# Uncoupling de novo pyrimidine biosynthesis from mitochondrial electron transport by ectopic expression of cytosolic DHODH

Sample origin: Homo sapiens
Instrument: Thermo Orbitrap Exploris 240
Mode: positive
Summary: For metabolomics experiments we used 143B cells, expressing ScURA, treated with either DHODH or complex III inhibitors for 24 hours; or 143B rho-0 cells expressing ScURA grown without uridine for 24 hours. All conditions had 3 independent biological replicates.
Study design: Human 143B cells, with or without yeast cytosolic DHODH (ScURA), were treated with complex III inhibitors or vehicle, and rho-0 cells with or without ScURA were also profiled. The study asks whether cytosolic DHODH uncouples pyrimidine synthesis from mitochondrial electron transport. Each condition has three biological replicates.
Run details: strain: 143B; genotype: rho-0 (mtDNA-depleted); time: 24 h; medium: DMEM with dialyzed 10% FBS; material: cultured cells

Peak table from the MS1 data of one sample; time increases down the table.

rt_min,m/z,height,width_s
14.54,801.314,4.4e5,11
14.54,823.296,4.2e5,12
14.54,572.807,3.8e5,8
14.54,705.839,3.8e5,15
14.54,217.105,3.8e5,9
14.54,72.759,3.5e5,13
14.54,837.718,3.3e5,8
14.54,831.813,3.2e5,12
14.54,466.843,3.1e5,10
14.54,793.767,3.1e5,12
14.54,678.786,3.0e5,8
14.54,75.201,2.6e5,13
14.54,721.779,2.2e5,16
14.54,70.755,2.0e5,13
14.54,622.810,1.9e5,11
14.54,668.293,1.8e5,10
14.54,274.890,1.8e5,12
14.54,65.867,1.8e5,14
14.54,332.869,1.8e5,18
14.54,508.834,1.4e5,7
14.54,268.893,1.4e5,8
14.54,95.219,1.4e5,10
14.54,666.774,1.4e5,19
14.54,234.899,1.3e5,9
14.54,91.422,1.3e5,11
14.54,100.721,1.1e5,9
14.55,742.758,9.4e5,13
14.55,519.838,8.3e5,9
14.55,625.789,7.4e5,10
14.55,645.811,7.2e5,13
14.55,212.936,6.0e5,19
14.55,895.786,6.0e5,12
14.55,711.757,4.8e5,11
14.55,759.323,4.5e5,9
14.55,63.428,4.5e5,15
14.55,855.767,4.4e5,7
14.55,68.728,4.2e5,11
14.55,340.868,3.9e5,18
14.55,866.732,3.5e5,12
14.55,317.916,3.4e5,17
14.55,762.766,3.3e5,6
14.55,477.847,3.2e5,10
14.55,865.287,3.1e5,6
14.55,717.332,3.1e5,14
14.55,843.806,3.0e5,7
14.55,870.704,2.9e5,12
14.55,435.856,2.8e5,12
14.55,248.931,2.5e5,18
14.55,834.287,2.3e5,13
14.55,626.290,2.2e5,12
14.55,814.279,2.0e5,5
14.55,741.787,1.9e5,6
14.55,551.340,1.8e5,11
14.55,896.287,1.7e5,14
14.55,740.817,1.6e5,12
14.55,88.979,1.4e5,14
14.55,688.304,1.3e5,15
14.55,111.712,1.2e5,7
14.55,171.063,1.2e5,11
14.55,79.725,1.2e5,17
14.55,818.224,1.1e5,7
14.55,98.311,1.1e5,6
14.55,67.874,9.9e4,11
14.57,656.803,1.0e6,10
14.57,687.803,9.9e5,8
14.57,539.847,9.0e5,12
14.57,667.794,6.4e5,10
14.57,771.785,6.3e5,9
14.57,559.856,5.1e5,15
14.57,655.332,5.1e5,7
14.57,813.776,5.0e5,9
14.57,866.758,4.1e5,9
14.57,497.856,4.0e5,12
14.57,784.736,3.6e5,7
14.57,781.305,3.6e5,9
14.57,824.767,3.5e5,5
14.57,815.748,3.4e5,6
14.57,697.323,3.4e5,8
14.57,886.768,3.3e5,12
14.57,572.820,3.3e5,14
14.57,675.341,3.3e5,9
14.57,635.322,3.3e5,11
14.57,873.804,3.2e5,13
14.57,550.870,3.2e5,11
14.57,504.849,3.1e5,15
14.57,750.305,2.8e5,14
14.57,792.296,2.8e5,14
14.57,582.340,2.8e5,10
14.57,519.825,2.4e5,10
14.57,876.278,1.9e5,11
14.57,423.881,1.9e5,13
14.57,615.313,1.9e5,14
14.57,848.722,1.8e5,7
14.57,201.073,1.8e5,20
14.57,542.321,1.7e5,14
14.57,82.090,1.6e5,14
14.57,856.269,1.5e5,5
14.57,773.758,1.2e5,12
14.57,106.216,1.1e5,12
14.58,864.786,1.0e6,15
14.58,550.838,8.4e5,13
14.58,802.785,7.6e5,12
14.58,442.901,5.1e5,11
14.58,583.811,4.8e5,13
14.58,526.832,4.6e5,9
14.58,590.857,4.5e5,15
14.58,666.322,4.5e5,10
14.58,659.778,4.0e5,10
14.58,173.078,3.9e5,22
14.58,102.974,3.7e5,12
14.58,817.722,3.3e5,7
14.58,812.806,3.2e5,9
14.58,789.822,3.1e5,13
14.58,65.870,3.0e5,15
14.58,613.340,3.0e5,8
14.58,292.876,3.0e5,14
14.58,751.776,3.0e5,8
14.58,70.317,2.9e5,16
14.58,719.305,2.8e5,13
14.58,700.798,2.5e5,16
14.58,85.221,2.3e5,12
14.58,357.909,2.2e5,12
14.58,885.296,1.9e5,13
14.58,772.286,1.9e5,6
14.58,560.810,1.8e5,22
14.58,509.349,1.8e5,8
14.58,730.295,1.7e5,8
14.58,722.780,1.5e5,10
14.58,654.812,1.3e5,8
14.58,886.798,1.0e5,18
14.60,168.949,1.1e6,5
14.60,64.016,1.1e6,19
14.60,561.829,9.3e5,13
14.60,833.786,7.7e5,15
14.60,625.803,5.6e5,12
14.60,801.816,5.3e5,15
14.60,740.785,4.7e5,12
14.60,656.834,4.2e5,11
14.60,770.314,4.1e5,15
14.60,488.844,3.9e5,15
14.60,624.331,3.8e5,12
14.60,854.797,3.6e5,11
14.60,499.829,3.4e5,14
14.60,234.908,3.4e5,21
14.60,708.314,3.3e5,12
14.60,843.305,3.2e5,12
14.60,60.985,2.8e5,17
14.60,442.875,2.6e5,9
14.60,761.296,2.4e5,17
14.60,888.740,1.9e5,6
14.60,142.967,1.7e5,20
14.60,73.197,1.5e5,14
14.60,95.219,1.4e5,7
14.60,245.100,1.3e5,26
14.60,215.089,1.2e5,18
14.61,234.912,1.1e6,21
14.61,128.957,1.0e6,9
14.61,274.920,7.6e5,19
14.61,274.903,7.4e5,7
14.61,844.776,7.4e5,12
14.61,168.942,4.5e5,10
14.61,663.848,4.4e5,6
14.61,168.951,3.5e5,7
14.61,621.857,2.7e5,6
14.61,79.648,2.1e5,15
14.61,517.865,1.9e5,6
14.61,234.868,1.3e5,13
14.61,274.892,1.2e5,9
14.61,209.973,1.2e5,15
14.61,846.749,1.1e5,6
14.63,319.904,9.6e5,17
14.63,292.921,4.0e5,16
14.63,739.314,3.4e5,16
14.63,781.805,2.0e5,10
14.63,750.806,1.9e5,16
14.64,316.188,2.9e5,32
14.64,381.904,2.8e5,17
14.64,540.349,1.9e5,9
14.64,226.937,7.7e4,12
14.66,234.903,1.7e5,9
14.66,622.811,1.5e5,5
14.66,296.923,9.5e4,7
14.68,155.154,1.9e5,225
14.68,662.816,1.6e5,6
14.68,432.838,1.4e5,8
14.68,766.809,1.4e5,8
14.68,216.067,1.1e5,8
14.69,704.808,2.2e5,6
14.69,234.931,1.3e5,5
14.69,780.713,1.1e5,6
14.69,589.826,1.1e5,8
14.69,642.808,1.1e5,5
14.69,202.922,9.8e4,11
14.69,810.773,9.8e4,6
14.69,240.144,8.4e4,31
14.69,398.873,7.1e4,6
14.71,799.781,2.2e5,6
14.71,710.822,2.0e5,8
14.71,777.799,1.9e5,8
14.71,788.790,1.8e5,8
14.71,693.817,1.8e5,7
14.71,682.826,1.7e5,7
14.71,631.817,1.6e5,6
14.71,746.798,1.4e5,8
14.71,726.792,1.1e5,8
14.71,410.882,7.6e4,7
14.72,608.778,3.1e5,8
14.72,816.786,3.0e5,6
14.72,674.749,2.7e5,10
14.72,374.867,2.6e5,11
14.72,819.790,2.6e5,5
14.72,754.786,2.4e5,7
14.72,735.808,2.1e5,6
14.72,724.817,1.8e5,4
14.72,736.750,1.8e5,7
14.72,651.826,1.7e5,7
14.72,620.826,1.6e5,8
14.72,147.169,1.4e5,74
14.72,600.816,8.1e4,6
14.72,289.126,8.0e4,7
14.72,250.883,7.0e4,9
14.72,282.910,6.5e4,7
14.72,235.080,6.4e4,11
14.74,502.813,9.8e5,8
14.74,568.785,8.3e5,8
14.74,502.839,8.2e5,9
14.74,524.821,7.2e5,7
14.74,480.857,7.1e5,7
14.74,586.821,5.8e5,7
14.74,648.822,5.7e5,7
14.74,564.839,5.4e5,8
14.74,608.803,5.0e5,7
14.74,670.804,4.9e5,8
14.74,546.803,4.6e5,7
14.74,692.786,4.3e5,7
14.74,732.804,4.3e5,7
14.74,630.785,4.1e5,7
14.74,652.768,2.7e5,8
14.74,714.768,2.3e5,9
14.74,838.768,1.6e5,7
14.74,798.750,1.1e5,6
14.74,228.007,9.6e4,8
14.74,820.732,9.3e4,6
14.74,270.900,8.3e4,9
14.75,440.838,1.1e6,8
14.75,542.857,6.4e5,8
14.75,436.841,2.2e5,8
14.75,626.840,1.5e5,8
14.75,464.818,1.1e5,7
14.75,785.786,8.8e4,6
14.75,639.803,7.2e4,4
14.77,224.912,1.1e6,9
14.77,268.902,9.7e5,8
14.77,171.113,7.2e5,14
14.77,312.892,4.6e5,9
14.77,330.877,3.1e5,8
14.77,584.759,3.0e5,7
14.77,646.759,1.8e5,6
14.77,624.752,1.3e5,7
14.77,668.742,1.1e5,7
14.77,770.760,1.1e5,5
14.77,690.723,1.0e5,7
14.77,386.837,8.2e4,6
14.77,452.815,8.1e4,6
14.77,776.768,6.9e4,4
14.79,176.971,9.7e5,7
14.79,478.794,7.3e5,8
14.79,518.787,3.3e5,7
14.79,558.831,3.1e5,8
14.79,602.795,2.4e5,6
14.79,580.813,2.2e5,7
14.79,686.777,2.0e5,7
14.79,562.777,1.8e5,8
14.79,708.760,1.5e5,7
14.79,748.778,1.2e5,7
14.79,730.741,1.2e5,6
14.79,480.792,1.1e5,7
14.79,408.819,8.0e4,6
14.79,228.910,7.8e4,11
14.79,532.820,6.3e4,4
14.80,412.823,1.1e6,8
14.80,198.953,1.0e6,19
14.80,434.830,4.8e5,8
14.80,456.812,4.3e5,8
14.80,496.831,3.1e5,8
14.80,518.813,3.0e5,7
14.80,412.848,2.3e5,9
14.80,302.855,2.3e5,9
14.80,664.796,2.0e5,8
14.80,540.795,2.0e5,8
14.80,624.777,1.9e5,6
14.80,600.733,1.7e5,8
14.80,342.847,1.3e5,9
14.80,724.734,9.8e4,6
14.80,122.946,9.3e4,10
14.80,436.828,9.0e4,6
14.82,350.848,9.4e5,9
14.82,284.876,2.7e5,10
14.82,328.866,2.2e5,9
14.82,352.846,1.4e5,8
14.82,640.751,1.1e5,7
14.82,346.851,9.4e4,7
14.82,662.733,9.1e4,7
14.82,364.855,8.7e4,8
14.82,498.829,6.2e4,6
14.82,684.716,6.0e4,7
14.82,458.811,5.9e4,6
14.82,260.889,5.6e4,12
14.83,388.804,7.7e5,11
14.83,258.891,5.6e5,24
14.83,428.797,5.1e5,10
14.83,80.954,4.6e5,14
14.83,494.768,4.1e5,9
14.83,450.804,3.1e5,10
14.83,534.787,1.6e5,10
14.83,534.761,1.6e5,10
14.83,618.769,1.5e5,7
14.83,556.769,1.5e5,9
14.83,702.752,1.3e5,7
14.83,368.820,1.1e5,11
14.83,578.751,9.9e4,8
14.83,764.752,9.5e4,6
14.83,786.734,8.2e4,6
14.83,594.725,7.7e4,13
14.83,678.707,7.3e4,12
14.83,722.671,5.6e4,6
14.83,746.717,5.6e4,9
14.85,366.822,4.8e5,11
14.85,202.892,4.4e5,10
14.85,324.830,3.1e5,10
14.85,472.786,2.1e5,10
14.85,574.805,1.9e5,11
14.85,240.886,1.8e5,10
14.85,428.822,1.4e5,10
14.85,318.829,1.3e5,23
14.85,680.770,1.2e5,9
14.85,430.794,1.1e5,14
14.85,656.725,8.5e4,15
14.85,496.766,7.3e4,9
14.85,452.802,6.3e4,8
14.85,802.707,5.6e4,9
14.85,244.884,5.5e4,7
14.86,512.805,1.8e5,11
14.86,596.787,1.6e5,10
14.86,390.802,1.4e5,14
14.86,488.760,1.3e5,14
14.86,590.779,1.2e5,11
14.86,344.840,1.1e5,12
14.86,718.725,1.0e5,14
14.86,164.898,9.9e4,10
14.86,550.735,9.0e4,16
14.86,634.743,8.1e4,14
14.88,216.868,9.6e5,11
14.88,444.771,2.3e5,13
14.88,218.866,2.3e5,11
14.88,340.804,1.4e5,9
14.88,466.778,1.4e5,12
14.88,612.761,1.4e5,11
14.88,406.776,8.3e4,11
14.88,384.794,8.3e4,12
14.88,572.743,7.5e4,11
14.88,446.769,7.1e4,10
14.88,512.740,6.7e4,14
14.88,780.726,6.3e4,15
14.88,238.907,5.8e4,19
14.89,250.051,7.4e5,23
14.89,298.814,6.7e5,10
14.89,236.909,6.5e5,22
14.89,96.928,5.6e5,12
14.89,338.806,4.5e5,10
14.89,404.778,3.0e5,12
14.89,382.796,2.9e5,9
14.89,332.162,2.5e5,26
14.89,296.847,2.4e5,18
14.89,510.742,2.0e5,15
14.89,300.812,2.0e5,10
14.89,354.780,1.3e5,9
14.89,528.779,1.0e5,10
14.89,232.040,9.8e4,22
14.89,444.796,9.7e4,9
14.89,160.906,9.3e4,10
14.89,696.744,9.0e4,15
14.89,420.752,8.8e4,9
14.89,616.707,7.9e4,10
14.89,482.752,5.7e4,10
14.89,606.753,5.5e4,8
14.91,171.113,9.8e5,12
14.91,232.842,1.2e5,9
14.91,550.761,1.1e5,11
14.91,334.803,9.1e4,15
14.91,460.744,8.8e4,11
14.91,314.788,7.8e4,8
14.91,628.735,7.4e4,13
14.91,398.770,7.3e4,8
14.91,672.699,6.4e4,11
14.91,360.814,6.0e4,10
14.91,566.734,5.9e4,9
14.91,260.858,5.8e4,9
14.91,180.872,5.7e4,8
14.93,274.865,3.0e5,15
